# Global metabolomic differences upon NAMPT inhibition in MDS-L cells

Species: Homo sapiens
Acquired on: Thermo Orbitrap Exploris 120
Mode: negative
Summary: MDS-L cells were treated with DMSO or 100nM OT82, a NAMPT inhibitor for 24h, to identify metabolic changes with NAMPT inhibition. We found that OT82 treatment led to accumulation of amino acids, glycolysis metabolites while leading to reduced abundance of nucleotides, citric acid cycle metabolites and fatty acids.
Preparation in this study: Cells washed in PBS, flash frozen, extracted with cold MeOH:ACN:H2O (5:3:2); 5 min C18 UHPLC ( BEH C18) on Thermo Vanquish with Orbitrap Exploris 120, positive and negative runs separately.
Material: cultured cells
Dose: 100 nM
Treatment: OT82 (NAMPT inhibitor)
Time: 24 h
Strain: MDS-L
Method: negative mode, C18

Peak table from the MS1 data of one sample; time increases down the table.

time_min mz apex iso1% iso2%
2.71 569.282 2.9e4 - -
2.72 159.939 3.8e5 - -
2.72 659.544 7.3e4 - -
2.72 465.085 5.9e4 - -
2.72 145.027 4.3e4 - -
2.72 137.024 3.7e4 - -
2.72 84.009 3.7e4 - -
2.72 512.290 3.3e4 - -
2.72 285.134 2.9e4 - -
2.72 299.259 8.3e4 - -
2.72 171.832 4.6e4 - -
2.72 136.991 4.2e4 - -
2.72 699.478 3.8e4 - -
2.72 257.067 3.8e4 - -
2.72 285.207 3.7e4 - -
2.72 269.103 3.6e4 - -
2.72 320.190 3.5e4 - -
2.72 210.044 3.4e4 - -
2.72 136.893 3.2e4 - -
2.72 138.020 3.0e4 - -
2.73 749.531 8.9e4 - -
2.73 257.139 6.2e4 - -
2.73 616.358 2.9e4 - -
2.73 681.480 2.9e4 - -
2.73 197.082 2.6e4 - -
2.73 301.093 2.6e4 - -
2.73 161.914 2.9e5 - -
2.73 341.270 7.7e4 - -
2.73 185.045 4.7e4 - -
2.73 130.931 4.5e4 - -
2.73 313.175 3.6e4 - -
2.73 215.129 3.3e4 - -
2.73 139.007 2.8e4 - -
2.73 335.221 8.5e4 - -
2.73 750.544 4.9e4 - -
2.73 157.872 4.6e4 - -
2.73 145.039 3.7e4 - -
2.73 818.592 3.4e4 - -
2.73 117.021 3.4e4 - -
2.73 211.060 3.1e4 - -
2.73 115.076 2.8e4 - -
2.74 583.513 2.5e5 41 -
2.74 760.513 5.0e4 - -
2.74 561.437 3.7e4 - -
2.74 247.082 3.6e4 - -
2.74 315.109 3.5e4 - -
2.74 239.023 3.0e4 - -
2.74 194.049 8.2e4 - -
2.74 727.609 3.5e4 - -
2.74 313.129 3.2e4 - -
2.74 275.114 3.1e4 - -
2.75 169.087 3.8e4 - -
2.75 351.203 3.6e4 - -
2.75 111.045 2.8e4 - -
2.75 121.039 2.7e4 - -
2.75 612.331 2.7e4 - -
2.75 242.176 6.4e4 - -
2.75 189.077 5.1e4 - -
2.75 113.061 5.0e4 - -
2.75 185.044 4.0e4 - -
2.75 79.018 3.5e4 - -
2.75 472.257 3.5e4 - -
2.75 343.171 3.4e4 - -
2.75 337.236 2.7e4 - -
2.75 631.512 2.6e4 - -
2.76 301.217 5.5e4 - -
2.76 595.370 5.3e4 - -
2.76 135.042 3.2e4 - -
2.76 201.040 3.0e4 - -
2.76 765.527 3.0e4 - -
2.76 159.869 2.8e4 - -
2.76 289.093 4.8e4 - -
2.76 405.286 4.7e4 - -
2.76 751.548 3.6e4 - -
2.76 397.333 3.2e4 - -
2.76 177.056 3.0e4 - -
2.77 241.996 3.3e4 - -
2.77 655.457 2.7e4 - -
2.77 100.926 3.1e4 - -
2.77 156.001 2.7e4 - -
2.77 119.035 2.6e4 - -
2.78 429.213 5.7e4 - -
2.78 143.108 4.2e4 - -
2.78 535.349 3.7e4 - -
2.78 345.155 3.1e4 - -
2.78 366.222 3.0e4 - -
2.78 570.331 2.8e4 - -
2.78 445.336 2.6e4 - -
2.78 157.872 3.9e4 - -
2.78 738.508 3.8e4 - -
2.78 538.387 2.7e4 - -
2.78 136.863 3.0e5 - -
2.78 115.004 4.4e4 - -
2.78 313.238 4.2e4 - -
2.78 671.350 3.5e4 - -
2.78 211.134 3.5e4 - -
2.78 746.512 3.3e4 - -
2.78 127.076 3.0e4 - -
2.78 840.576 2.9e4 - -
2.78 271.228 2.6e4 - -
2.79 285.134 4.7e4 - -
2.79 155.035 4.4e4 - -
2.79 166.023 3.9e4 - -
2.79 579.357 3.7e4 - -
2.79 329.249 3.0e4 - -
2.79 818.592 3.0e4 - -
2.79 213.113 2.8e4 - -
2.79 197.082 2.7e4 - -
2.79 206.960 2.6e4 - -
2.79 180.957 4.9e4 - -
2.79 102.957 4.1e4 - -
2.79 136.991 3.9e4 - -
2.79 359.171 3.6e4 - -
2.79 115.921 3.6e4 - -
2.80 313.078 7.1e4 - -
2.80 609.528 6.5e4 - -
2.80 411.348 6.5e4 - -
2.80 742.539 4.6e4 - -
2.80 311.981 4.5e4 - -
2.80 227.074 4.4e4 - -
2.80 597.368 3.9e4 - -
2.80 279.233 2.8e5 19 -
2.80 239.060 1.2e5 - -
2.80 355.264 8.4e4 - -
2.80 367.270 6.1e4 - -
2.80 223.028 5.5e4 - -
2.80 183.066 4.5e4 - -
2.80 71.014 4.3e4 - -
2.80 96.009 4.3e4 - -
2.80 716.523 4.0e4 - -
2.80 158.911 3.8e4 - -
2.80 95.025 3.8e4 - -
2.80 301.166 3.8e4 - -
2.80 116.893 3.4e4 - -
2.80 724.521 3.2e4 - -
2.80 233.103 3.1e4 - -
2.80 215.129 3.1e4 - -
2.80 495.318 3.0e4 - -
2.80 283.119 2.7e4 - -
2.81 149.945 5.6e4 - -
2.81 185.045 3.7e4 - -
2.81 221.067 3.3e4 - -
2.81 116.963 3.0e4 - -
2.81 117.021 3.0e4 - -
2.81 122.024 3.4e4 - -
2.81 116.946 2.6e4 - -
2.81 487.419 2.6e4 - -
2.82 323.220 1.1e5 - -
2.82 171.030 4.1e4 - -
2.82 74.025 3.7e4 - -
2.82 112.923 3.1e4 - -
2.82 571.513 3.5e5 45 -
2.82 337.205 1.3e5 - -
2.82 117.019 4.2e4 - -
2.82 134.047 3.7e4 - -
2.82 145.087 3.4e4 - -
2.82 112.999 3.4e4 - -
2.82 159.919 3.1e4 - -
2.82 162.866 2.9e4 - -
2.82 99.926 2.1e5 - -
2.82 861.550 7.4e4 56 -
2.82 126.936 6.0e4 - -
2.82 315.145 5.2e4 - -
2.82 303.109 4.7e4 - -
2.82 137.987 4.6e4 - -
2.82 227.129 4.2e4 - -
2.82 73.030 4.1e4 - -
2.82 715.610 4.1e4 - -
2.82 393.313 3.7e4 - -
2.82 246.107 3.2e4 - -
2.82 515.281 3.0e4 - -
2.82 220.968 3.0e4 - -
2.82 121.039 2.8e4 - -
2.83 116.972 2.0e5 - -
2.83 100.934 8.9e4 - -
2.83 80.002 4.9e4 - -
2.83 229.145 3.3e4 - -
2.83 187.134 3.1e4 - -
2.83 212.835 3.1e4 - -
2.83 227.056 2.7e4 - -
2.83 140.986 5.3e4 - -
2.83 185.046 4.1e4 - -
2.83 317.161 3.8e4 - -
2.83 247.082 3.3e4 - -
2.83 779.572 3.0e4 - -
2.83 78.959 3.0e4 - -
2.84 161.914 3.4e5 - -
2.84 271.082 4.7e4 - -
2.84 155.866 3.1e4 - -
2.84 211.060 3.0e4 - -
2.84 118.016 9.8e4 - -
2.84 122.976 4.8e4 - -
2.84 417.211 3.5e4 - -
2.84 157.872 3.4e4 - -
2.85 365.247 7.5e4 - -
2.85 145.027 4.3e4 - -
2.85 647.305 2.9e4 - -
2.85 119.035 2.9e4 - -
2.85 299.259 1.1e5 - -
2.85 405.286 3.5e4 - -
2.85 288.779 3.4e4 - -
2.85 395.293 3.1e4 - -
2.85 117.020 2.7e4 - -
2.85 513.355 2.7e4 - -
2.86 789.548 4.5e4 - -
2.86 145.039 3.2e4 - -
2.86 135.045 3.1e4 - -
2.86 122.024 3.0e4 - -
2.86 433.335 4.1e4 - -
2.86 128.933 2.8e4 - -
2.87 467.232 2.8e4 - -
2.87 176.884 5.2e4 - -
2.87 354.204 4.7e4 - -
2.87 481.302 4.3e4 - -
2.87 345.155 4.1e4 - -
2.87 451.291 4.0e4 - -
2.87 222.125 3.7e4 - -
2.87 329.161 3.4e4 - -
2.87 227.056 2.7e4 - -
2.87 512.290 2.6e4 - -
2.87 305.249 1.3e5 - -
2.87 767.543 4.7e4 - -
2.87 330.292 4.2e4 - -
2.87 743.543 3.5e4 - -
2.87 116.035 3.5e4 - -
2.87 146.908 3.0e4 - -
2.87 495.318 2.9e4 - -
2.88 223.020 7.6e4 - -
2.88 285.098 4.0e4 - -
2.88 247.119 2.9e4 - -
2.88 116.952 2.7e4 - -
2.88 299.114 4.1e4 - -
2.88 185.045 3.5e4 - -
2.89 157.872 4.3e4 - -
2.89 171.832 4.3e4 - -
2.89 616.356 3.4e4 - -
2.90 705.571 4.1e4 - -
2.90 703.599 2.7e4 - -
2.90 99.926 2.3e5 - -
2.90 118.918 6.5e4 - -
2.90 199.061 6.1e4 - -
2.90 450.271 4.5e4 - -
2.90 241.996 4.3e4 - -
2.90 171.030 4.2e4 - -
2.90 240.081 4.1e4 - -
2.90 288.778 3.5e4 - -
2.90 275.114 3.5e4 - -
2.90 187.134 3.0e4 - -
2.91 500.278 7.4e4 - -
2.91 132.900 7.2e4 - -
2.91 373.297 6.8e4 - -
2.91 83.050 5.0e4 - -
2.91 731.436 4.8e4 - -
2.91 162.866 4.7e4 - -
2.91 339.327 4.3e4 - -
2.91 289.129 4.1e4 - -
2.91 100.926 4.0e4 - -
2.91 84.009 4.0e4 - -
2.91 571.326 3.9e4 - -
2.91 143.021 3.2e4 - -
2.91 215.129 3.1e4 - -
2.91 818.592 2.9e4 - -
2.91 213.113 2.7e4 - -
2.91 249.153 2.6e4 - -
2.91 381.337 6.0e4 - -
2.91 185.045 4.1e4 - -
2.91 395.293 3.6e4 - -
2.91 302.073 3.2e4 - -
2.91 95.025 3.1e4 - -
2.92 83.025 2.0e5 - -
2.92 750.543 4.4e4 - -
2.92 445.335 3.1e4 - -
2.92 243.160 3.1e4 - -
2.92 387.294 3.5e4 - -
2.92 459.118 3.3e4 - -
2.92 479.356 3.3e4 - -
2.92 585.360 3.2e4 - -
2.92 549.290 2.9e4 - -
2.92 206.960 3.5e4 - -
2.92 317.161 3.4e4 - -
2.92 143.108 3.3e4 - -
2.93 163.040 5.2e4 - -
2.93 399.097 4.9e4 - -
2.93 361.278 3.8e4 - -
2.93 313.175 3.5e4 - -
2.93 392.283 2.8e4 - -
2.93 716.524 2.6e4 - -
2.93 269.103 3.7e4 - -
2.93 862.553 3.6e4 - -
2.93 701.540 3.3e4 - -
2.94 366.221 4.2e4 - -
2.94 840.576 2.8e4 - -
2.94 305.249 1.5e5 21 -
2.94 157.872 4.2e4 - -
2.94 113.024 3.7e4 - -
2.95 116.944 4.3e4 - -
2.95 155.035 2.8e4 - -
2.95 371.138 2.9e4 - -
2.96 331.264 1.7e5 25 -
2.96 279.233 3.1e4 - -
2.96 222.121 2.6e4 - -
2.96 377.299 6.0e4 - -
2.96 173.118 3.3e4 - -
2.96 315.109 3.2e4 - -
2.96 343.140 2.8e4 - -
2.96 579.357 3.8e4 - -
2.96 393.312 3.4e4 - -
2.96 84.009 2.8e4 - -
2.96 71.014 2.8e4 - -
2.97 210.044 3.7e4 - -
2.97 201.041 3.5e4 - -
2.97 275.114 2.8e4 - -
2.97 597.529 1.2e5 41 -
2.97 349.236 4.3e4 - -
2.97 158.911 3.2e4 - -
2.98 365.343 6.5e4 - -
2.98 135.043 3.8e4 - -
2.98 185.045 3.6e4 - -
2.98 671.297 3.4e4 - -
2.98 129.976 3.3e4 - -
2.98 241.072 6.5e4 - -
2.98 317.161 3.3e4 - -
2.98 112.999 3.3e4 - -
2.99 330.292 3.0e4 - -
2.99 198.932 1.1e5 - -
2.99 217.108 4.9e4 - -
2.99 239.060 4.6e4 - -
2.99 199.170 3.7e4 - -
2.99 655.456 3.4e4 - -
2.99 121.039 3.2e4 - -
2.99 202.906 2.6e4 - -
3.00 143.991 2.0e5 - -
3.00 289.093 3.2e4 - -
3.00 257.176 3.2e4 - -
3.00 79.030 2.8e4 - -
3.00 229.145 3.1e4 - -
3.00 399.975 3.1e4 - -
3.00 215.052 2.7e4 - -
3.00 680.550 2.6e4 - -
3.00 130.931 2.6e4 - -
3.01 311.296 3.5e5 26 -
3.01 641.591 7.9e4 - -
3.01 539.326 4.4e4 - -
3.01 185.045 3.8e4 - -
3.01 66.018 7.1e4 - -
3.01 171.832 5.2e4 - -
3.01 157.872 5.1e4 - -
3.01 227.074 4.3e4 - -
3.01 765.527 4.2e4 - -
3.01 750.544 4.1e4 - -
3.01 158.912 4.0e4 - -
3.01 302.073 3.6e4 - -
3.01 378.294 3.0e4 - -
3.01 211.060 3.0e4 - -
3.01 220.968 2.7e4 - -
3.01 99.926 2.2e5 - -
3.01 473.283 3.6e4 - -
3.02 122.976 4.7e4 - -
3.02 306.201 4.5e4 - -
3.02 96.009 4.0e4 - -
3.02 79.018 3.3e4 - -
3.02 255.197 3.0e4 - -
3.02 145.039 2.9e4 - -
3.02 393.296 9.2e4 - -
3.02 229.108 7.2e4 - -
3.02 642.594 3.8e4 - -
3.02 136.991 3.7e4 - -
3.02 96.020 3.6e4 - -
3.02 161.936 3.5e4 - -
3.02 818.592 3.5e4 - -
3.02 303.109 3.5e4 - -
3.02 320.190 3.0e4 - -
3.02 712.486 2.7e4 - -
3.02 299.044 2.6e4 - -
3.03 227.202 7.3e4 - -
3.03 767.542 5.8e4 - -
3.03 240.077 5.1e4 - -
3.03 99.045 5.1e4 - -
3.03 126.905 4.9e4 - -
3.03 207.012 4.4e4 - -
3.03 395.293 3.7e4 - -
3.03 169.087 3.5e4 - -
3.03 466.310 3.4e4 - -
3.03 116.911 2.9e4 - -
3.03 571.326 2.9e4 - -
3.03 570.331 2.9e4 - -
3.03 671.298 2.6e4 - -
3.03 128.933 4.3e4 - -
3.03 117.019 3.6e4 - -
3.03 417.211 3.5e4 - -
3.03 73.030 3.0e4 - -
3.03 403.289 3.0e4 - -
3.04 163.040 5.3e4 - -
3.04 351.203 4.3e4 - -
3.04 83.050 3.6e4 - -
3.04 337.311 1.1e5 - -
3.04 183.066 3.4e4 - -
3.04 654.461 3.1e4 - -
3.04 333.156 2.8e4 - -
3.05 538.386 4.0e4 - -
